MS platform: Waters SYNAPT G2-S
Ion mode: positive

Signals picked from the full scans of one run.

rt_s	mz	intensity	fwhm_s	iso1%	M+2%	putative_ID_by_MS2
149	316.210	2.6e4	17	22	-
149	346.220	2.5e4	25	-	-
149	480.183	2.2e4	34	-	-
149	453.206	1.6e4	17	-	-
149	427.155	1.2e4	21	-	-
149	107.049	1.2e4	21	-	-
149	397.108	9.2e3	45	30	-
149	309.130	9.1e3	21	-	-
149	335.156	7.7e3	21	-	-
153	239.088	5.9e5	16	9	-
153	381.115	3.5e4	16	-	-
153	195.063	1.5e4	16	-	-
153	146.060	1.3e4	16	-	-
153	205.085	1.0e4	16	-	-
153	225.073	9.4e3	12	-	-
153	263.089	8.7e3	21	-	-
153	135.081	8.5e3	16	-	-
153	181.085	8.3e3	38	-	-
153	219.100	5.6e3	45	-	-
158	130.050	1.4e5	17	-	-
158	328.210	5.0e4	17	18	-
158	129.066	4.8e4	17	-	-
158	147.078	3.2e4	17	-	-
158	369.150	2.4e4	17	-	-
158	269.135	2.0e4	16	12	-
158	373.145	1.9e4	17	-	-
158	266.101	1.5e4	17	-	-
158	265.104	1.4e4	17	-	-
158	350.085	1.3e4	16	-	-
158	346.130	1.2e4	17	-	-
158	197.115	8.1e3	17	-	-
161	241.104	1.6e5	20	-	-
161	374.083	1.1e5	17	-	-
161	211.144	9.5e4	22	-	-
161	130.065	6.4e4	17	-	-
161	176.070	3.0e4	17	-	-	C10H10NO2+
161	307.077	2.5e4	37	-	-
161	199.021	1.7e4	17	-	-
161	119.086	1.4e4	17	-	-
161	137.096	1.3e4	17	-	-
161	387.125	9.9e3	17	-	-
161	365.119	9.6e3	43	-	-
161	149.096	7.8e3	20	-	-
161	165.091	7.7e3	17	-	-
161	239.138	7.3e3	33	-	-
161	192.102	7.2e3	25	-	-
161	220.096	6.7e3	25	-	-
161	207.063	6.6e3	13	-	-
161	183.101	6.5e3	24	-	-
161	357.114	5.9e3	25	-	-
166	237.073	1.0e5	17	9	-
166	232.985	4.9e4	13	-	-
166	206.078	2.5e4	13	-	-
166	109.065	2.1e4	17	-	-
166	453.206	1.5e4	17	-	-
166	197.079	6.6e3	20	-	-
166	164.071	6.5e3	12	-	-
166	133.065	5.7e3	17	-	-
170	519.216	1.7e5	24	-	-
170	344.205	7.2e4	17	20	-
170	121.028	4.3e4	22	-	-
170	148.076	1.1e4	17	-	-
170	229.120	8.9e3	29	-	-
170	151.075	8.2e3	17	-	-
170	370.184	7.0e3	29	-	-
170	374.161	6.8e3	29	-	-
170	193.085	6.0e3	17	-	-
175	257.149	2.5e5	12	-	-	C12H21N2O4+
175	279.130	2.3e5	16	-	-
175	240.122	3.0e4	12	-	-
175	137.060	2.6e4	16	-	-
175	129.066	1.4e4	17	-	-
175	372.236	1.1e4	24	-	-
175	359.129	8.5e3	20	-	-
175	307.114	6.7e3	20	-	-
175	251.088	6.2e3	16	-	-
175	407.092	5.8e3	20	-	-
175	262.104	5.6e3	20	-	-
178	208.094	1.4e5	17	-	-
178	388.231	1.3e5	17	21	-
178	399.124	7.8e4	17	17	-
178	223.093	3.4e4	20	11	-
178	230.077	1.7e4	29	-	-
178	383.129	1.6e4	37	26	-
178	316.210	1.1e4	24	-	-
178	689.303	6.5e3	12	-	-
178	111.081	6.0e3	20	-	-
182	239.088	1.7e5	12	-	-
182	302.140	2.1e4	25	-	-
182	264.120	2.1e4	16	-	-
182	207.100	1.4e4	20	-	-
182	209.078	1.2e4	16	-	-
182	467.149	9.7e3	16	-	-
182	120.081	9.0e3	25	-	-
182	287.099	9.0e3	29	14	-
182	469.165	8.6e3	20	-	-
182	123.081	8.3e3	24	-	-
182	189.090	6.1e3	16	-	-
182	255.119	5.5e3	29	-	-
187	241.104	1.0e5	17	-	-
187	445.165	3.2e4	25	-	-
187	225.109	2.4e4	17	-	-
187	265.104	2.3e4	20	-	-
187	385.144	2.0e4	37	23	-
187	209.115	1.2e4	25	13	-
187	323.156	1.2e4	25	-	-
187	374.251	1.1e4	20	-	-
187	263.087	7.8e3	17	-	-
187	222.110	6.7e3	25	-	-
187	395.130	6.2e3	17	-	-
187	249.109	6.0e3	37	-	-
190	304.210	4.8e5	20	-	-
190	191.070	1.8e5	20	-	-
190	272.184	6.4e4	20	-	-
190	330.226	5.2e4	17	19	-
190	267.119	4.5e4	17	15	-
190	291.130	4.5e4	17	16	-
190	427.155	2.1e4	17	22	-
190	311.145	2.0e4	20	16	-
190	163.075	1.7e4	17	-	-
190	269.148	1.5e4	17	-	-
190	407.128	1.3e4	17	-	-
190	843.369	1.2e4	12	-	-
190	365.119	1.2e4	13	-	-
190	260.089	7.4e3	24	-	-
190	347.223	7.4e3	29	-	-
190	167.070	6.6e3	17	-	-
190	451.191	5.6e3	32	-	-
195	284.184	3.3e4	17	-	-
195	483.144	2.7e4	22	21	-
195	206.081	6.0e3	20	-	-
199	287.145	5.0e4	20	12	-
199	253.104	1.6e4	17	-	-
199	387.161	1.2e4	17	-	-
203	346.221	3.9e4	32	-	-
203	277.103	1.3e4	20	-	-
203	186.091	1.3e4	17	-	-
203	336.143	7.8e3	25	-	-
203	319.078	7.0e3	32	-	-
207	332.242	1.1e5	17	-	-
207	221.078	7.9e4	12	-	-
207	181.085	3.8e4	17	-	-
207	450.173	2.4e4	24	-	-
207	135.081	2.0e4	12	-	-
207	239.125	1.9e4	20	-	-
207	411.196	1.7e4	15	22	-
207	293.135	1.5e4	20	18	-
207	243.059	1.3e4	20	-	-
207	237.042	1.2e4	17	-	-
207	367.134	1.2e4	17	18	-
207	209.078	1.0e4	24	-	-
207	203.069	1.0e4	17	-	-
207	163.075	8.9e3	12	-	-
207	423.130	7.1e3	25	-	-
207	316.210	6.5e3	17	-	-
207	467.185	6.1e3	17	-	-
207	135.044	6.1e3	20	-	-
211	462.230	2.9e4	15	24	-
211	281.146	2.4e4	12	-	-
211	271.059	1.9e4	32	-	-
211	368.205	1.7e4	15	-	-
211	309.129	9.7e3	37	16	-
211	453.207	8.3e3	15	-	-
215	267.119	9.1e4	17	12	-
215	349.087	7.8e4	37	-	-
215	358.221	5.4e4	29	-	-
215	302.195	4.7e4	13	17	-
215	328.210	1.8e4	17	-	-
215	191.106	1.4e4	17	-	-
215	344.241	1.3e4	29	-	-
215	199.021	1.3e4	17	-	-
215	274.200	1.2e4	24	-	-
215	394.195	1.1e4	17	26	-
215	115.054	1.1e4	17	-	-
215	209.116	9.1e3	17	-	-
215	151.075	7.9e3	17	-	-
219	407.165	1.7e4	25	-	-
219	372.236	1.0e4	17	-	-
224	383.129	1.2e5	17	17	-
224	447.089	9.2e4	17	-	-	C21H19O11+
224	483.144	3.1e4	17	23	-
224	379.098	1.8e4	22	-	-
224	130.065	1.5e4	24	-	-
224	207.099	1.4e4	17	-	-
224	507.238	1.2e4	25	21	-
224	387.160	9.9e3	17	-	-
227	449.139	1.4e5	20	-	-
227	131.049	9.3e4	20	-	-	C9H7O+
227	103.055	5.2e4	12	-	-
227	233.116	1.5e4	17	-	-
227	481.128	1.1e4	20	22	-
227	137.059	6.3e3	17	-	-
232	269.135	1.6e4	15	-	-
232	315.194	6.7e3	20	-	-
232	263.088	6.0e3	24	-	-
236	273.074	1.0e5	12	-	-
236	471.086	3.7e4	12	-	-
236	358.220	1.8e4	12	21	-
236	251.125	1.6e4	20	-	-
236	313.160	1.3e4	17	-	-
236	425.140	7.3e3	20	-	-
236	326.194	6.6e3	15	-	-
236	153.019	6.3e3	20	-	-
236	421.144	6.0e3	20	-	-
239	333.095	1.9e4	25	-	-
239	549.226	1.1e4	25	-	-
244	265.103	4.0e4	29	13	-
244	471.180	1.4e4	17	-	-
244	451.191	1.2e4	17	-	-
247	509.160	1.8e5	22	21	4
247	333.129	2.5e4	13	-	-
247	328.210	2.2e4	20	20	-
247	303.084	1.9e4	17	-	-
247	197.129	9.5e3	24	-	-
247	525.127	9.3e3	20	-	-
247	263.066	7.1e3	20	-	-
247	198.084	6.9e3	20	-	-
247	211.094	5.6e3	17	-	-
252	221.078	1.5e4	24	14	-
252	431.131	1.4e4	29	-	-
252	409.144	1.3e4	17	-	-
252	135.080	8.6e3	17	-	-
252	163.075	7.2e3	17	-	-
252	453.170	5.5e3	17	-	-
256	369.150	8.4e5	12	15	2
256	311.147	5.0e4	17	16	-
256	385.120	1.7e4	12	-	-
256	519.216	1.6e4	25	-	-
256	391.131	1.4e4	29	-	-
256	135.117	1.4e4	12	-	-
256	265.142	1.4e4	12	-	-
256	193.120	1.3e4	17	-	-
256	107.086	1.1e4	17	-	-
256	184.056	9.2e3	17	-	-
256	285.183	8.2e3	20	-	-
256	247.131	7.1e3	20	-	-
256	283.152	5.7e3	12	-	-
261	293.146	8.5e5	15	12	2
261	271.164	3.2e5	15	12	-	C13H23N2O4+
261	130.065	6.7e4	12	-	-
261	130.050	5.9e4	15	-	-
261	254.138	3.8e4	15	-	-
261	125.096	3.4e4	15	-	-
261	129.066	3.0e4	15	-	-
261	147.076	2.8e4	15	-	-
261	429.171	2.0e4	12	-	-
261	267.119	1.6e4	15	-	-
261	315.127	1.6e4	33	15	-
261	455.185	6.1e3	36	-	-
261	354.225	6.0e3	15	-	-
264	414.246	4.4e4	12	23	-
264	330.226	3.2e4	12	-	-
264	286.199	2.3e4	29	-	-
264	409.181	1.4e4	17	20	-
264	449.139	1.2e4	29	-	-
268	163.075	7.1e3	20	-	-
273	369.150	4.9e5	17	15	-
273	269.135	3.4e5	12	-	-
273	303.130	6.9e4	13	-	-
273	147.117	3.8e4	17	-	-
273	193.121	2.8e4	17	-	-
273	211.132	2.4e4	25	-	-
273	175.111	2.0e4	17	-	-
273	157.101	9.4e3	17	-	-
273	119.086	7.8e3	17	-	-
273	105.070	6.7e3	17	-	-
273	265.103	6.2e3	17	-	-
273	450.172	5.6e3	15	-	-
276	253.153	1.3e4	33	-	-
281	330.226	2.7e5	13	-	-
281	285.183	7.4e4	17	-	-	C19H25O2+
281	293.135	9.2e3	28	-	-
281	291.118	9.1e3	21	16	-
284	373.145	1.4e4	17	-	-
289	249.072	2.9e4	12	-	-
289	452.189	1.7e4	20	-	-
289	121.065	8.5e3	17	-	-
289	457.202	8.1e3	15	26	-
293	333.129	1.5e4	12	-	-
293	379.098	1.4e4	28	-	-
293	376.185	1.0e4	12	-	-
293	537.227	9.3e3	12	-	-
293	165.090	6.7e3	20	-	-
293	385.145	5.7e3	20	20	-
293	360.236	5.5e3	17	-	-
296	303.085	1.6e4	24	-	-
296	305.100	1.0e4	28	-	-
296	501.097	6.5e3	24	-	-
301	286.200	7.9e5	17	14	-	C15H28NO4+
301	267.119	4.7e5	17	10	-
301	227.127	3.9e4	25	-	-
301	449.176	3.4e4	20	-	-
301	209.116	3.0e4	17	-	-
301	283.084	2.4e4	17	-	-
301	370.220	1.6e4	20	21	-
301	289.101	1.5e4	17	-	-
301	298.048	1.2e4	20	-	-
301	191.106	1.0e4	17	14	-
301	249.109	7.4e3	17	-	-
301	180.101	7.2e3	17	-	-
301	149.096	7.0e3	17	-	-
304	461.102	8.6e3	17	-	-
309	330.226	1.1e5	17	-	-
313	407.162	7.2e3	28	-	-
317	374.161	5.5e3	12	-	-
321	463.155	4.6e5	17	20	-
321	151.075	8.2e4	17	-	-	C9H11O2+
321	328.210	4.1e4	17	-	-
321	247.132	3.2e4	17	-	-
321	479.122	3.0e4	25	-	-
321	265.141	2.5e4	17	-	-
321	401.175	2.2e4	25	19	-
321	223.093	1.9e4	20	13	-
321	240.064	1.7e4	17	-	-
321	370.220	1.1e4	17	-	-
321	229.121	8.5e3	20	-	-
321	123.080	8.4e3	17	-	-
321	254.022	6.4e3	20	-	-
321	239.058	6.3e3	24	-	-
324	367.209	6.6e3	12	-	-
324	497.138	6.1e3	17	-	-
329	473.196	3.0e5	13	19	4
329	221.153	5.1e4	13	14	-
329	489.163	2.2e4	13	-	-
329	203.143	2.1e4	13	-	-
329	409.144	1.2e4	28	19	-
329	457.201	1.0e4	17	-	-
329	175.148	9.1e3	13	-	-
329	225.146	7.7e3	40	-	-
329	185.132	7.5e3	13	-	-
329	310.085	6.9e3	13	-	-
333	297.166	1.4e5	13	12	-
333	286.200	4.3e4	13	16	-
333	459.217	3.6e4	13	-	-	C20H36NaO10+
333	137.096	2.0e4	21	-	-
333	239.163	1.2e4	13	-	-
333	313.132	7.4e3	13	-	-
333	161.132	6.1e3	17	-	-
338	345.187	1.8e4	29	18	-
338	414.246	6.8e3	21	-	-
341	310.200	1.0e5	12	-	-
341	130.050	2.4e4	17	-	-
341	452.189	2.0e4	25	-	-
341	474.171	1.0e4	25	-	-
346	311.145	3.1e5	12	-	-
346	454.205	1.5e4	17	-	-
346	125.096	8.8e3	16	-	-
346	145.065	6.8e3	20	-	-
346	269.135	6.4e3	20	-	-
346	252.080	6.0e3	20	-	-
350	267.120	1.4e5	17	-	-
350	374.251	1.8e4	58	-	-
350	412.282	1.3e4	29	-	-
350	207.101	1.2e4	17	-	-
350	249.110	1.1e4	17	-	-
350	369.150	8.6e3	21	-	-
353	519.217	3.3e5	24	-	-	C25H36NaO10+
353	416.262	2.9e5	16	20	-
353	330.226	1.1e5	16	-	-
353	303.194	1.0e5	29	-	-
353	285.184	7.5e4	16	-	-
353	331.226	6.7e4	21	20	-
353	465.192	4.1e4	33	-	-
353	298.200	2.6e4	17	-	-
353	341.119	2.0e4	29	-	-
353	328.210	1.2e4	21	-	-
353	356.241	1.2e4	21	-	-
353	450.174	1.1e4	21	-	-
353	199.021	9.7e3	21	-	-
353	199.148	9.0e3	37	-	-
353	227.142	8.9e3	41	-	-
353	245.153	6.4e3	21	-	-
353	283.150	5.5e3	29	-	-
358	463.155	5.2e4	21	-	-
358	329.173	3.0e4	21	-	-
358	180.102	2.6e4	17	-	-
358	330.172	1.9e4	17	-	-
358	151.075	1.6e4	29	-	-
358	440.164	9.0e3	29	-	-
358	247.132	8.1e3	17	-	-
358	469.202	5.6e3	21	-	-
362	400.267	2.1e5	17	-	-
362	435.196	8.8e4	17	-	-
362	308.184	6.7e4	21	-	-
362	253.142	4.5e4	17	-	-
362	314.221	4.1e4	29	-	-
362	455.222	3.1e4	17	-	-
362	201.163	2.6e4	17	-	-
362	385.145	1.9e4	17	-	-
362	295.151	1.7e4	22	-	-
362	435.160	1.6e4	17	-	-
362	219.174	1.6e4	17	-	-
362	286.200	1.5e4	17	-	-
362	411.160	1.5e4	17	19	-
362	427.155	1.4e4	17	-	-
362	123.117	1.1e4	17	-	-
362	201.127	8.8e3	17	-	-
362	316.193	8.4e3	22	-	-
362	275.124	7.5e3	22	-	-
362	309.130	7.2e3	17	-	-
